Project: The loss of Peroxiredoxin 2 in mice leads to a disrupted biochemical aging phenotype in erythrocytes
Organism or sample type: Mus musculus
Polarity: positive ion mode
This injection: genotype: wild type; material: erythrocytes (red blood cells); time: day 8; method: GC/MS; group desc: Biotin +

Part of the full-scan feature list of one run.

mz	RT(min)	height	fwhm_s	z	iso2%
95.5	13.24	8.6e4	1	-	-
343.1	13.24	6.3e4	1	-	-
72.3	13.25	9.8e4	4	-	-
340.8	13.25	7.5e4	2	-	-
117.3	13.25	6.1e4	2	-	-
146.4	13.25	1.5e5	1	-	-
249.0	13.26	6.4e4	1	-	-
148.0	13.26	6.2e4	2	-	-
221.1	13.27	1.1e5	3	-	-
133.1	13.27	1.1e5	1	1	-
355.1	13.27	6.8e4	2	-	-
135.2	13.27	6.6e4	3	-	-
429.1	13.29	7.5e4	3	-	-
341.1	13.29	1.3e5	4	-	-
149.0	13.30	6.4e4	2	-	-
55.1	13.30	1.1e5	1	-	-
205.8	13.30	6.8e4	2	-	-
75.3	13.32	1.1e5	3	-	-
283.1	13.32	1.0e5	1	-	-
327.0	13.32	7.1e4	2	-	-
190.7	13.33	9.0e4	3	-	-
342.0	13.33	6.8e4	1	-	-
148.9	13.33	6.1e4	1	-	-
117.1	13.34	8.4e4	1	-	-
343.2	13.35	6.9e4	1	-	-
190.2	13.35	6.1e4	1	-	-
96.0	13.36	9.4e4	4	-	-
355.0	13.37	6.8e4	1	-	-
69.1	13.38	6.1e4	2	-	-
206.1	13.40	1.5e5	4	-	-
283.1	13.40	8.4e4	3	1	-
77.1	13.40	6.6e4	4	-	-
264.9	13.40	6.5e4	2	-	-
193.2	13.40	1.5e5	3	1	24
205.2	13.40	7.4e4	3	-	-
148.0	13.42	9.7e4	1	-	-
341.0	13.42	1.5e5	3	-	-
209.1	13.43	1.4e5	5	-	-
343.1	13.43	7.1e4	5	-	-
341.9	13.43	7.1e4	3	-	-
282.2	13.44	1.3e5	2	-	-
146.4	13.44	6.6e4	2	-	-
96.3	13.44	7.6e4	3	-	-
326.9	13.45	7.8e4	2	-	-
72.4	13.45	1.5e5	2	-	-
132.8	13.45	1.2e5	1	-	-
280.8	13.46	1.4e5	2	-	-
135.2	13.46	6.3e4	2	-	-
205.5	13.47	8.0e4	3	-	-
133.1	13.47	1.0e5	2	-	-
55.1	13.47	7.6e4	2	-	-
340.6	13.47	7.2e4	2	-	-
355.3	13.47	6.1e4	1	-	-
95.6	13.49	9.6e4	2	-	-
74.3	13.49	7.5e4	2	-	-
132.8	13.51	7.1e4	2	-	-
311.6	13.52	8.0e4	3	-	-
206.4	13.52	1.7e5	4	-	-
192.9	13.52	8.9e4	4	-	-
342.0	13.52	6.5e4	2	-	-
96.9	13.53	7.6e4	1	-	-
429.0	13.53	7.6e4	1	-	-
148.5	13.54	9.6e4	1	-	-
77.2	13.54	7.4e4	1	-	-
190.8	13.54	8.0e4	2	-	-
205.7	13.54	6.9e4	1	-	-
340.7	13.55	1.6e5	1	-	-
135.0	13.55	7.1e4	1	-	-
69.2	13.55	6.6e4	8	-	-
325.1	13.55	6.9e4	2	-	-
148.1	13.55	6.3e4	5	-	-
117.3	13.56	6.1e4	2	-	-
280.1	13.56	7.2e4	2	-	-
146.4	13.56	7.0e4	3	-	-
72.1	13.56	6.6e4	4	-	-
132.8	13.57	7.1e4	2	-	-
55.2	13.57	7.0e4	5	-	-
129.1	13.57	6.8e4	5	-	-
312.2	13.57	6.2e4	2	-	-
149.1	13.58	6.7e4	5	-	-
311.3	13.58	1.5e5	6	-	-
192.2	13.59	6.3e4	4	-	-
327.1	13.59	9.4e4	3	-	-
221.0	13.60	1.2e5	1	-	-
299.1	13.61	7.5e4	4	-	-
341.4	13.61	6.3e4	2	-	-
356.2	13.61	6.2e4	1	-	-
343.1	13.61	6.7e4	5	1	-
77.1	13.62	9.5e4	2	-	-
192.2	13.62	6.9e4	6	-	-
355.1	13.63	1.1e5	4	-	-
95.3	13.64	9.5e4	1	-	-
220.9	13.64	6.4e4	1	-	-
253.2	13.64	6.8e4	1	-	-
283.1	13.65	9.8e4	8	-	-
280.4	13.65	6.4e4	2	-	-
326.8	13.66	7.5e4	5	-	-
96.0	13.66	9.9e4	2	-	-
299.3	13.66	6.9e4	2	-	-
204.6	13.70	8.5e4	1	-	-
315.2	13.70	9.0e4	1	1	-
340.9	13.71	1.6e5	1	-	-
132.4	13.71	7.1e4	3	-	-
71.1	13.71	6.4e4	2	-	-
205.2	13.72	7.2e4	3	-	-
69.1	13.73	9.4e4	1	-	-
205.5	13.74	7.1e4	1	-	-
249.0	13.74	6.7e4	2	-	-
299.1	13.74	7.4e4	5	-	-
356.0	13.74	6.3e4	4	-	-
265.4	13.75	6.7e4	2	-	-
96.1	13.75	1.0e5	2	-	-
205.0	13.75	8.5e4	1	-	-
71.9	13.75	6.5e4	2	-	-
327.0	13.76	1.1e5	2	-	-
203.7	13.76	7.6e4	2	-	-
265.2	13.77	7.8e4	2	-	-
177.0	13.77	6.9e4	3	-	-
354.9	13.78	9.2e4	3	-	-
342.6	13.79	6.1e4	2	-	-
96.2	13.79	1.4e5	2	-	-
325.1	13.80	8.2e4	8	-	-
340.6	13.82	8.0e4	2	-	-
220.8	13.82	6.9e4	4	-	-
205.9	13.82	1.4e5	3	-	-
299.4	13.83	9.0e4	1	-	-
204.8	13.84	8.3e4	3	-	-
311.4	13.84	7.9e4	2	-	-
59.2	13.87	7.8e4	1	-	-
342.9	13.87	7.4e4	2	-	-
55.1	13.88	6.4e4	6	-	-
189.4	13.89	7.0e4	1	-	-
97.0	13.90	6.9e4	1	-	-
206.0	13.91	1.8e5	2	-	-
355.1	13.91	1.4e5	2	-	-
131.2	13.91	6.2e4	2	-	-
280.3	13.92	9.4e4	1	-	-
192.3	13.92	8.1e4	2	-	-
78.1	13.92	7.7e4	2	-	-
341.4	13.92	8.5e4	2	-	-
146.4	13.92	8.3e4	2	-	-
206.5	13.93	2.6e5	1	-	-
193.1	13.93	1.6e5	5	-	-
177.0	13.93	7.1e4	3	-	-
135.2	13.94	8.6e4	4	-	-
72.4	13.94	2.0e5	3	-	-
132.6	13.95	1.2e5	2	-	-
67.2	13.95	6.7e4	1	-	-
251.3	13.95	7.5e4	1	-	-
163.0	13.96	6.5e4	2	-	-
415.1	13.96	6.4e4	1	-	-
280.1	13.96	6.3e4	3	-	-
283.3	13.98	8.9e4	3	-	-
265.1	13.99	8.6e4	4	-	-
165.0	13.99	6.6e4	1	-	-
74.1	13.99	1.2e5	4	-	-
325.4	13.99	8.3e4	2	-	-
340.4	13.99	7.7e4	2	-	-
299.1	13.99	7.4e4	2	-	-
119.0	14.00	7.2e4	3	-	-
197.2	14.00	6.2e4	2	-	-
204.6	14.00	6.4e4	2	-	-
210.1	14.00	6.1e4	3	-	-
249.1	14.01	8.4e4	2	-	-
206.1	14.02	1.7e5	3	-	-
280.6	14.02	1.7e5	3	-	-
355.1	14.02	1.5e5	4	1	-
195.1	14.02	8.6e4	2	-	-
132.4	14.03	6.5e4	3	-	-
210.2	14.03	6.2e4	2	-	-
146.1	14.03	8.4e4	4	-	-
96.4	14.03	7.9e4	1	-	-
279.9	14.03	6.9e4	3	-	-
149.1	14.04	7.6e4	2	-	-
190.0	14.04	6.8e4	2	-	-
135.1	14.04	1.2e5	3	-	-
205.5	14.04	9.8e4	3	-	-
131.1	14.04	6.8e4	2	-	-
206.3	14.05	2.6e5	1	-	-
343.1	14.05	7.9e4	4	-	-
266.2	14.06	6.5e4	3	-	-
429.1	14.06	9.9e4	4	-	-
204.5	14.06	8.3e4	1	-	-
340.6	14.07	1.7e5	2	-	-
148.1	14.07	1.4e5	2	-	-
81.0	14.08	7.1e4	3	-	-
203.9	14.09	6.1e4	2	-	-
95.0	14.09	6.1e4	3	-	-
253.2	14.10	6.1e4	2	-	-
59.1	14.10	6.1e4	2	-	-
179.1	14.11	6.2e4	1	-	-
205.8	14.11	1.2e5	4	-	-
55.2	14.11	7.2e4	1	-	-
117.1	14.11	6.2e4	1	-	-
324.5	14.11	1.1e5	2	-	-
294.9	14.11	6.8e4	1	-	-
205.1	14.12	1.1e5	4	-	-
249.0	14.12	1.0e5	2	-	-
340.4	14.12	7.2e4	2	-	-
251.2	14.12	6.8e4	2	-	-
96.1	14.13	1.8e5	3	-	-
265.1	14.13	9.2e4	3	-	-
71.9	14.13	7.6e4	2	-	-
96.9	14.13	7.6e4	2	-	-
269.2	14.13	6.3e4	3	-	-
149.0	14.13	6.6e4	3	-	-
132.3	14.14	8.4e4	2	-	-
221.0	14.14	1.0e5	5	-	-
119.0	14.14	7.3e4	1	-	-
192.1	14.15	1.1e5	4	-	-
415.0	14.15	9.1e4	2	-	-
148.1	14.16	1.3e5	3	-	-
343.0	14.17	1.0e5	4	-	-
267.8	14.17	7.4e4	2	-	-
146.0	14.18	6.8e4	3	-	-
189.4	14.18	6.5e4	3	-	-
105.1	14.18	6.5e4	1	-	-
354.5	14.18	6.3e4	3	-	-
203.3	14.18	6.2e4	2	-	-
192.4	14.18	8.7e4	3	-	-
145.3	14.18	7.8e4	3	-	-
266.3	14.18	7.4e4	4	-	-
149.0	14.19	8.3e4	3	-	-
69.2	14.19	7.1e4	2	-	-
204.8	14.19	1.1e5	2	-	-
179.2	14.19	7.6e4	1	-	-
146.3	14.20	1.6e5	1	-	-
325.0	14.20	1.7e5	4	-	-
280.3	14.21	1.1e5	1	-	-
299.1	14.21	9.0e4	2	-	-
115.0	14.22	6.4e4	2	-	-
340.6	14.23	1.2e5	3	-	-
77.2	14.23	8.3e4	3	-	-
283.1	14.24	1.8e5	4	-	-
428.7	14.25	8.6e4	2	-	-
313.1	14.25	6.1e4	2	-	-
72.2	14.25	1.3e5	2	-	-
280.1	14.25	1.2e5	3	-	-
95.3	14.25	9.5e4	2	-	-
197.2	14.25	7.6e4	4	-	-
399.0	14.25	6.1e4	2	-	-
430.1	14.26	7.7e4	4	-	-
326.0	14.27	6.9e4	2	-	-
204.2	14.27	6.9e4	3	-	-
280.7	14.27	2.2e5	3	-	-
77.1	14.27	1.2e5	1	-	-
299.1	14.27	8.4e4	6	1	-
268.2	14.27	6.9e4	4	-	-
340.6	14.28	1.6e5	1	-	-
117.1	14.28	7.6e4	4	-	-
248.5	14.28	6.1e4	3	-	-
415.1	14.29	9.9e4	2	-	-
146.2	14.29	9.1e4	2	-	-
342.2	14.29	1.7e5	8	-	-
220.9	14.30	9.8e4	1	-	-
326.2	14.30	9.7e4	2	-	-
149.2	14.30	9.5e4	2	-	-
176.7	14.31	9.8e4	2	-	-
148.5	14.31	8.8e4	2	-	-
340.5	14.31	8.4e4	1	-	-
119.1	14.31	6.9e4	2	-	-
401.1	14.31	6.9e4	2	-	-
131.1	14.31	6.2e4	2	-	-
194.1	14.32	7.0e4	11	-	-
339.7	14.32	6.3e4	2	-	-
146.6	14.33	2.6e5	1	-	-
280.5	14.33	1.4e5	1	-	-
149.1	14.33	1.1e5	1	-	-
190.3	14.33	1.1e5	2	-	-
134.1	14.33	7.3e4	5	-	-
283.5	14.33	8.2e4	2	-	-
266.7	14.33	7.6e4	2	-	-
197.2	14.34	7.0e4	2	-	-
57.1	14.34	6.5e4	4	-	-
177.1	14.34	1.1e5	1	-	-
195.1	14.35	8.8e4	3	-	-
204.6	14.35	7.6e4	4	-	-
340.5	14.35	1.1e5	3	-	-
133.5	14.35	9.2e4	1	-	-
324.7	14.35	1.0e5	3	-	-
205.1	14.36	1.7e5	2	-	-
284.2	14.36	7.2e4	3	-	-
55.1	14.36	8.6e4	3	-	-
95.2	14.36	7.3e4	4	-	-
220.7	14.37	1.2e5	2	-	-
280.1	14.37	7.9e4	2	-	-
96.1	14.38	2.0e5	3	-	-
149.1	14.38	9.9e4	3	-	-
165.0	14.38	6.3e4	2	-	-
117.1	14.38	6.2e4	2	-	-
429.1	14.39	1.8e5	5	-	-
163.1	14.39	8.4e4	3	-	-
197.2	14.39	7.0e4	5	-	-
210.1	14.39	6.5e4	5	-	-
119.1	14.40	8.1e4	6	-	-
94.3	14.41	6.9e4	2	-	-
72.1	14.42	1.3e5	6	-	-
280.2	14.42	8.3e4	1	-	-
325.8	14.42	8.2e4	2	-	-
268.0	14.42	7.5e4	4	-	-
145.6	14.42	6.8e4	2	-	-
96.8	14.43	8.5e4	2	-	-
102.9	14.43	6.1e4	3	-	-
415.1	14.43	9.8e4	2	-	-
430.2	14.43	6.5e4	3	-	-
204.6	14.44	8.8e4	3	-	-
87.2	14.44	6.1e4	3	-	-
134.2	14.44	6.1e4	3	-	-
284.2	14.45	6.5e4	4	-	-
253.1	14.45	7.9e4	5	-	-
115.1	14.45	7.1e4	1	-	-
135.3	14.45	7.2e4	3	-	-
96.0	14.46	2.5e5	7	-	-
135.1	14.46	8.9e4	3	-	-
431.0	14.48	6.7e4	2	-	-
399.1	14.48	6.3e4	2	-	-
69.1	14.48	7.0e4	2	-	-
327.8	14.48	6.8e4	2	-	-
265.1	14.49	1.5e5	3	-	-
266.2	14.49	8.0e4	2	-	-
326.0	14.49	8.7e4	3	-	-
342.9	14.50	1.1e5	3	-	-
299.2	14.50	9.2e4	2	-	-
131.2	14.50	6.8e4	4	-	-
429.3	14.50	1.6e5	4	-	-
96.4	14.50	1.3e5	1	-	-
121.2	14.50	7.2e4	1	-	-
250.0	14.50	6.6e4	1	-	-
95.3	14.50	6.4e4	7	-	-
251.0	14.51	7.3e4	4	-	-
264.9	14.52	1.4e5	2	-	-
326.4	14.52	8.2e4	2	-	-
248.8	14.52	1.0e5	2	-	-
179.2	14.52	6.9e4	4	-	-
324.6	14.53	1.1e5	2	-	-
163.0	14.53	7.0e4	2	-	-
431.4	14.53	6.8e4	2	-	-
280.2	14.53	8.7e4	4	-	-
194.1	14.53	6.3e4	2	-	-
132.2	14.54	8.5e4	4	-	-
178.0	14.54	7.1e4	3	-	-
430.0	14.54	9.6e4	3	-	-
299.1	14.54	8.3e4	6	-	-
189.0	14.55	7.5e4	2	-	-
339.7	14.55	8.8e4	4	-	-
431.1	14.55	7.6e4	2	-	-
284.6	14.55	6.8e4	2	-	-
268.2	14.55	6.5e4	2	-	-
249.1	14.55	1.2e5	2	-	-
219.0	14.55	6.4e4	1	-	-
146.2	14.56	7.0e4	3	-	-
162.6	14.56	6.6e4	2	-	-
87.1	14.56	6.2e4	3	-	-
239.3	14.56	6.2e4	2	-	-
205.7	14.57	1.7e5	2	-	-
145.1	14.57	1.1e5	1	-	-
415.7	14.57	7.2e4	2	-	-
146.7	14.57	2.3e5	2	-	-
135.2	14.57	1.2e5	2	-	-
102.7	14.57	9.3e4	2	-	-
266.3	14.57	8.7e4	1	-	-
264.8	14.57	8.2e4	1	-	-
295.1	14.57	7.0e4	1	-	-
430.8	14.57	6.6e4	1	-	-
96.9	14.57	9.0e4	5	-	-
210.1	14.58	8.3e4	2	-	-
239.0	14.59	8.3e4	2	1	-
325.0	14.59	1.8e5	5	-	-
327.4	14.59	1.1e5	1	-	-
251.0	14.59	8.6e4	2	-	-
176.7	14.59	7.6e4	1	-	-
85.1	14.60	7.3e4	2	-	-
163.1	14.60	9.4e4	2	-	-
103.0	14.60	6.7e4	1	-	-
77.0	14.60	6.3e4	2	-	-
415.0	14.60	9.0e4	2	-	-
134.0	14.60	6.3e4	2	-	-
340.6	14.61	2.7e5	3	-	-
430.5	14.61	7.8e4	1	-	-
117.0	14.61	1.0e5	1	-	-
279.6	14.61	7.2e4	4	-	-
284.2	14.61	6.5e4	3	1	-
266.0	14.62	8.9e4	2	-	-
189.2	14.63	8.5e4	2	-	-
340.2	14.63	1.1e5	2	-	-
251.1	14.64	1.1e5	2	-	-
146.0	14.64	7.6e4	3	-	-
295.0	14.65	8.1e4	4	-	-
324.4	14.65	6.4e4	3	-	-
118.8	14.65	1.2e5	2	-	-
131.0	14.65	8.8e4	2	-	-
266.3	14.65	7.2e4	5	-	-
165.1	14.65	6.7e4	2	-	-
119.2	14.66	1.8e5	2	-	-
105.1	14.66	6.1e4	2	-	-
134.3	14.66	7.5e4	2	-	-
354.6	14.67	8.6e4	1	-	-
268.1	14.67	7.3e4	3	-	-
195.1	14.68	8.2e4	2	-	-
401.2	14.69	9.9e4	3	-	-
